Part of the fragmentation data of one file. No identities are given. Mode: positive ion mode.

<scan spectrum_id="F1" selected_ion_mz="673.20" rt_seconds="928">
<mz>329.340 330.086 331.138 467.111 492.131 493.159 494.189 507.254 509.481 510.317 511.440 525.146 526.107 527.196 539.446 544.071 552.142 553.352 554.516 555.421 556.234 557.243 565.690 582.088 583.101 588.115 589.016 612.258 613.230 625.918 626.969 628.343 629.383 654.425 655.293 656.161</mz>
<I>185 505 1000 191 111 312 146 173 116 147 156 256 304 237 122 131 114 176 126 195 227 137 183 117 119 196 211 172 197 426 457 184 108 537 453 322</I>
</scan>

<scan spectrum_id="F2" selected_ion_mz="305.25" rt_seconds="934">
<mz>158.132 175.209 176.150 188.205 214.251 215.240 216.205 217.191 232.156 240.204 244.213 245.217 246.162 258.246 259.174 260.222 261.226 262.162 270.267 286.143 287.215 288.227</mz>
<I>73 78 49 1000 101 48 65 96 48 43 280 699 117 59 73 146 68 57 60 424 863 270</I>
</scan>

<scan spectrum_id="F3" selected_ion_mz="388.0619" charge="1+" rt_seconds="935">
<mz>118.154 139.951 208.094 214.162 225.169 226.139 227.162 240.172 241.255 242.162 251.264 268.165 270.266 271.278 272.258 274.167 290.141 297.172 298.194 299.206 300.181 303.280 315.218 319.292 327.207 328.115 341.241 342.288 343.265 345.130 351.214 352.252 369.195 370.199 371.184 378.084</mz>
<I>477 40 208 123 48 58 52 145 47 52 49 46 1000 366 139 76 40 441 104 122 50 56 67 81 79 99 95 48 84 277 59 50 677 408 197 43</I>
</scan>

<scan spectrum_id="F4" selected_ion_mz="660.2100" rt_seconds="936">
<mz>317.197 318.170 479.037 480.184 481.280 485.085 494.176 495.024 497.216 511.308 512.241 513.267 514.231 527.195 529.335 531.256 532.393 539.165 540.212 542.172 543.373 545.202 570.176 572.269 574.773 576.318 585.218 599.289 613.024 614.117 615.164 616.175 624.372 641.290 642.302 643.393</mz>
<I>234 234 260 277 172 153 110 146 157 148 1000 740 135 123 98 135 144 102 127 126 196 134 133 95 121 107 128 229 334 196 127 101 104 619 500 304</I>
</scan>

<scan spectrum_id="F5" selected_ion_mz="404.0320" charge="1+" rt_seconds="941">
<mz>118.104 155.934 197.216 214.202 224.014 225.151 230.030 242.183 248.109 256.076 257.228 274.344 275.306 284.128 285.204 286.224 287.292 288.322 313.227 314.116 315.262 316.144 319.129 336.136 343.329 344.220 345.273 357.139 358.075 359.047 360.109 368.206 373.063 385.215 386.289 387.260</mz>
<I>194 165 119 109 645 280 453 119 123 451 297 161 229 104 180 660 952 188 413 173 238 163 102 156 168 418 115 154 179 175 126 129 103 905 1000 264</I>
</scan>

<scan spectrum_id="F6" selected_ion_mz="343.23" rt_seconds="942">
<mz>118.102 144.048 156.060 162.179 163.109 180.185 195.104 197.124 222.178 225.250 227.281 229.186 245.260 275.057 283.259 284.309 298.140 306.182 307.360 324.179 325.211 326.267 327.319</mz>
<I>253 89 144 679 77 821 43 71 80 43 74 44 59 44 93 186 97 188 50 1000 318 293 51</I>
</scan>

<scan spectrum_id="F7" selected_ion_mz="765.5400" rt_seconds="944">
<mz>262.055 423.095 498.354 548.270 566.388 575.993 580.310 585.061 618.358 619.425 629.084 636.336 644.335 648.706 649.501 650.418 651.497 674.404 676.435 683.374 689.312 690.360 691.180 692.332 705.343 706.320 707.190 708.643 718.185 719.451 720.442 729.418 746.382 747.383 748.330 755.388</mz>
<I>239 508 153 210 205 182 167 279 248 160 231 168 285 248 172 386 297 188 168 159 351 336 278 172 462 179 190 196 207 215 273 174 1000 717 443 225</I>
</scan>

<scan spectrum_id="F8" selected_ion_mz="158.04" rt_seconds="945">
<mz>99.069 111.039 112.064 113.081 114.032</mz>
<I>50 46 227 686 1000</I>
</scan>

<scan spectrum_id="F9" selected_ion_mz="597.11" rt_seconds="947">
<mz>345.174 365.121 384.227 416.030 417.116 418.121 424.859 426.044 431.245 434.287 435.227 449.112 450.085 468.311 476.128 477.114 480.193 506.042 507.152 508.045 511.998 513.111 515.298 516.541 522.078 528.140 529.153 536.451 550.083 551.081 552.335 553.203 578.194 579.279 580.314 587.700</mz>
<I>281 229 213 186 625 256 174 817 233 287 340 254 301 208 214 268 263 360 446 201 264 188 548 323 189 381 271 169 685 442 355 296 1000 834 525 242</I>
</scan>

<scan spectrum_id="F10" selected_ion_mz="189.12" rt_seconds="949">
<mz>114.151 129.078 130.029 131.124 143.178 154.158 170.130 171.207</mz>
<I>67 283 41 64 105 51 128 1000</I>
</scan>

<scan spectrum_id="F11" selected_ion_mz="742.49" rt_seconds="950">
<mz>399.146 400.300 480.142 498.451 508.179 513.493 526.315 527.409 537.343 543.136 555.632 560.568 562.911 579.421 595.235 612.256 613.561 621.620 622.602 625.006 641.139 643.143 650.976 652.427 653.392 675.787 683.128 695.844 697.212 698.190 705.296 706.456 723.246 724.331 725.364 732.992</mz>
<I>110 99 167 112 119 118 155 272 103 103 172 137 163 226 238 134 344 181 199 171 102 208 120 109 111 138 199 187 346 443 126 130 1000 849 360 207</I>
</scan>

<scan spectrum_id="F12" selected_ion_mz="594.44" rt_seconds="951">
<mz>251.156 252.168 253.127 365.301 399.209 413.067 414.137 415.170 431.488 432.496 441.466 446.112 447.183 463.217 473.365 474.313 477.440 478.417 479.430 480.413 503.358 510.118 511.066 527.308 533.267 534.227 535.390 548.048 549.140 550.036 558.311 559.370 575.192 576.197 577.203 584.626</mz>
<I>359 426 146 177 249 390 468 451 193 254 192 154 473 158 249 196 251 218 217 179 180 158 194 189 214 231 162 295 258 177 233 233 914 1000 531 177</I>
</scan>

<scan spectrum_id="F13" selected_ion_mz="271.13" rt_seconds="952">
<mz>165.155 182.213 200.089 207.123 210.210 211.215 212.211 225.141 227.167 252.142 253.180 254.181</mz>
<I>61 1000 611 47 55 270 49 119 51 60 349 88</I>
</scan>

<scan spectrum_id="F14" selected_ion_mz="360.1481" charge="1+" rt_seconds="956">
<mz>148.107 156.202 175.210 198.149 213.139 214.115 226.247 227.198 230.105 231.211 244.209 245.182 246.147 259.934 262.052 263.083 269.152 271.188 287.079 299.100 300.139 303.284 313.309 315.126 316.214 317.312 323.198 324.371 341.191 342.187 343.193 344.233 350.353</mz>
<I>41 73 55 41 64 140 88 76 50 49 494 72 78 53 53 53 71 106 46 246 92 41 119 140 57 52 61 71 1000 514 259 57 50</I>
</scan>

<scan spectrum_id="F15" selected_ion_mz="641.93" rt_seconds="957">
<mz>299.255 300.132 446.178 447.171 453.061 461.208 462.108 463.126 467.253 479.384 493.438 494.196 495.240 513.258 521.013 522.161 524.232 525.298 551.338 552.313 556.995 557.906 569.172 580.490 581.326 582.436 594.404 595.136 596.051 597.187 605.305 606.203 622.451 623.285 624.286 625.379</mz>
<I>363 191 209 192 211 566 647 237 193 267 216 352 380 245 459 246 301 229 554 199 380 204 198 195 263 236 316 407 377 194 241 286 285 983 1000 363</I>
</scan>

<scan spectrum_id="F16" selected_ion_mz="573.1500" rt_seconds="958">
<mz>230.078 231.258 392.125 393.148 394.163 401.073 407.216 410.330 425.161 426.217 427.145 441.120 452.085 453.105 455.303 456.349 458.310 466.273 467.155 481.956 483.105 498.945 505.123 512.025 513.039 526.134 527.127 528.266 529.378 536.289 537.467 554.269 555.314 556.435 564.248 565.195</mz>
<I>419 97 167 494 152 81 103 114 141 250 111 117 320 177 214 136 95 98 376 118 102 80 93 427 112 178 1000 199 117 104 106 516 657 159 189 104</I>
</scan>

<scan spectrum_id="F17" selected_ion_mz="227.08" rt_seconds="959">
<mz>182.166 183.232 208.135 209.144 210.159 218.171</mz>
<I>100 79 64 1000 90 104</I>
</scan>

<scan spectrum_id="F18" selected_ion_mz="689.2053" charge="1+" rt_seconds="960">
<mz>347.131 348.184 349.219 365.139 366.312 423.231 467.210 468.260 469.326 482.994 509.236 510.240 511.218 512.184 519.018 526.213 527.207 528.231 529.167 530.290 543.193 544.155 570.202 571.229 574.215 600.243 616.642 617.595 629.412 630.213 631.262 644.138 644.971 672.222 673.252 674.203</mz>
<I>127 204 71 106 132 85 88 107 52 64 156 416 281 481 64 47 388 1000 327 77 79 77 182 88 53 89 79 68 130 667 240 75 66 454 220 103</I>
</scan>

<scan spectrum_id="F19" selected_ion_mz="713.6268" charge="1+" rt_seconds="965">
<mz>371.377 438.309 461.283 517.758 519.130 527.188 534.155 535.193 548.017 566.067 567.131 568.213 583.166 593.063 594.175 595.101 606.088 613.145 623.676 625.193 643.273 645.041 652.497 653.410 654.243 661.954 667.161 668.164 669.195 670.416 671.439 693.278 695.293 696.366 697.213 702.088</mz>
<I>131 150 148 130 118 230 1000 650 271 251 276 163 209 244 216 118 301 184 120 173 187 130 125 135 272 115 214 356 215 114 155 141 361 518 466 151</I>
</scan>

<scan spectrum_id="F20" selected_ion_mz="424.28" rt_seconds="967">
<mz>230.164 261.214 263.216 292.230 303.295 304.163 305.147 310.197 333.386 335.062 339.258 340.216 344.284 351.377 353.282 360.077 363.413 364.443 365.244 366.308 369.255 375.281 377.083 378.102 379.180 380.187 381.215 387.164 388.171 389.334 405.201 406.304 407.278 408.367 414.378 416.412</mz>
<I>89 128 74 84 71 65 141 76 149 69 199 107 82 81 72 67 169 100 525 78 87 71 155 157 251 65 79 354 122 75 1000 446 311 78 258 71</I>
</scan>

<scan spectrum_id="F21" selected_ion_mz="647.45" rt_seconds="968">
<mz>305.140 318.865 338.112 348.312 364.235 377.462 393.085 407.278 440.757 448.730 455.060 462.446 464.740 467.396 482.451 501.200 508.048 527.335 537.389 556.206 557.835 579.627 585.339 586.966 587.590 600.910 601.823 602.537 611.224 612.264 628.384 629.392 630.403 634.838 637.938 639.078</mz>
<I>154 156 194 319 151 159 164 161 187 190 190 294 153 484 206 207 242 215 273 186 257 206 234 312 162 313 162 291 246 259 1000 905 386 231 193 359</I>
</scan>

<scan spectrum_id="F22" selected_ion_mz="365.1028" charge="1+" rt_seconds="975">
<mz>185.168 194.135 203.194 257.202 275.088 304.163 305.131 306.100 346.225 347.195 348.235 355.061</mz>
<I>77 47 859 85 97 40 877 98 132 1000 116 84</I>
</scan>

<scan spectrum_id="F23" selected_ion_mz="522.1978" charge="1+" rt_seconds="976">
<mz>162.131 180.223 282.278 283.280 311.186 350.132 359.295 381.416 403.425 410.450 422.434 436.345 437.227 442.223 452.697 464.402 476.420 477.471 479.436 485.399 486.537 487.525 493.373 503.373 504.545 505.447 520.517</mz>
<I>99 705 57 53 41 62 59 41 44 50 57 42 43 41 41 78 49 69 45 83 91 61 108 712 1000 340 50</I>
</scan>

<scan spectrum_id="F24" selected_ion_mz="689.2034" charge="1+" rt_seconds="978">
<mz>347.265 365.307 467.232 509.320 510.193 527.202 528.289 569.378 629.258 630.422 669.796 671.240 672.376</mz>
<I>122 153 89 333 49 1000 170 63 496 108 40 198 71</I>
</scan>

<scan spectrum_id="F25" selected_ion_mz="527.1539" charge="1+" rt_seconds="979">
<mz>305.202 347.127 348.233 355.211 365.191 366.287 407.189 408.324 437.089 467.185 468.276 508.257 509.202 510.258</mz>
<I>87 792 101 46 1000 102 125 42 96 729 106 83 541 96</I>
</scan>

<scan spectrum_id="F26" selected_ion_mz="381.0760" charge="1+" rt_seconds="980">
<mz>180.132 201.192 202.218 266.201 290.243 291.357 297.107 299.838 314.878 316.809 320.222 321.124 334.269 335.298 337.239 344.145 345.266 362.160 363.119 364.067 365.177 371.039 371.926 372.720</mz>
<I>44 47 1000 47 59 52 64 51 42 44 43 57 82 91 57 41 79 340 366 148 46 102 45 99</I>
</scan>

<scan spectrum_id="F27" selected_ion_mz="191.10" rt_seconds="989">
<mz>127.155 149.973 170.804 172.137 173.130 174.173 182.042</mz>
<I>135 203 71 137 1000 195 59</I>
</scan>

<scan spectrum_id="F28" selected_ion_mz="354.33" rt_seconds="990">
<mz>207.178 255.298 263.201 267.188 272.208 273.289 301.265 320.363 323.272 335.092 336.352 337.324 338.258 344.074 345.069 346.085</mz>
<I>41 40 115 75 224 44 94 48 56 74 1000 701 59 166 195 56</I>
</scan>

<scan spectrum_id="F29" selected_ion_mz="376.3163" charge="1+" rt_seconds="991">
<mz>140.162 175.134 203.206 209.114 223.169 226.188 249.845 257.246 261.201 262.278 263.299 285.807 296.878 304.021 305.343 309.680 315.207 317.310 319.187 320.725 328.999 329.971 331.244 332.361 333.162 339.115 345.942 346.997 354.072 357.282 358.282 359.419 360.271 364.365 368.251 369.924</mz>
<I>159 82 86 81 94 179 205 107 117 289 144 110 149 78 76 104 106 122 76 110 98 86 628 104 178 223 225 189 159 797 1000 732 120 148 175 156</I>
</scan>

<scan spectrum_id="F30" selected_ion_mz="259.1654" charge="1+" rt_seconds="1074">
<mz>123.024 130.139 140.056 141.027 147.128 155.099 168.108 175.203 184.168 185.161 187.082 191.030 194.197 197.163 198.166 199.172 200.130 205.171 206.011 213.238 214.222 215.152 217.220 223.273 224.224 240.098 241.064 242.258</mz>
<I>167 40 164 143 42 58 44 153 43 87 73 511 55 92 82 100 49 45 52 199 157 171 115 91 53 407 1000 258</I>
</scan>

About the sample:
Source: Bacillus
Mass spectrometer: LTQ FT
Preparation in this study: Bacterial colonies on agar sampled directly by nanospray desorption electrospray ionisation (nanoDESI) MS/MS on an LTQ FT instrument.
Material: bacterial colony
Method: nanoDESI LTQ FT
Data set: MS/MS networking guided analysis of molecule and gene cluster families - Figure 1
